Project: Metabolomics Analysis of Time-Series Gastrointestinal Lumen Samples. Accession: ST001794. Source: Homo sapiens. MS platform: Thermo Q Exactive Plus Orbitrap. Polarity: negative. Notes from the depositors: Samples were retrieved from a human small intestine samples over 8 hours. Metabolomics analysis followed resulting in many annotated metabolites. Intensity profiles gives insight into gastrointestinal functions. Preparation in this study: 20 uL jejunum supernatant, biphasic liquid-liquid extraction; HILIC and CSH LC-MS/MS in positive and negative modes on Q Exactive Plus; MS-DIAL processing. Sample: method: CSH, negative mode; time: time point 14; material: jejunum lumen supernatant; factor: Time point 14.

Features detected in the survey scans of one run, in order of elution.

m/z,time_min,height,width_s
114.9347,12.78,3.3e5,3
198.8960,12.79,1.8e5,7
143.9899,12.79,1.8e5,6
246.9803,12.79,1.7e5,13
146.9644,12.80,6.8e5,8
264.0157,12.80,1.4e5,6
215.0813,12.80,1.1e5,4
157.9693,12.80,2.1e5,8
522.9509,12.80,1.0e5,2
212.1335,12.81,7.8e5,1
212.1269,12.81,6.2e5,2
328.9834,12.81,1.7e5,10
243.9524,12.81,1.3e5,4
220.9910,12.83,1.2e5,10
114.9347,12.85,2.6e5,3
213.0177,12.85,1.1e5,2
212.1341,12.87,6.7e5,5
196.9005,12.87,1.7e5,10
212.1028,12.87,1.4e5,4
146.0233,12.87,1.0e5,4
272.8825,12.88,1.3e5,3
137.0259,12.90,1.2e5,5
135.0343,12.92,2.1e5,8
140.9839,12.92,1.2e5,4
212.0148,12.93,1.1e6,4
212.1283,12.93,1.1e6,2
213.0880,12.95,1.1e5,2
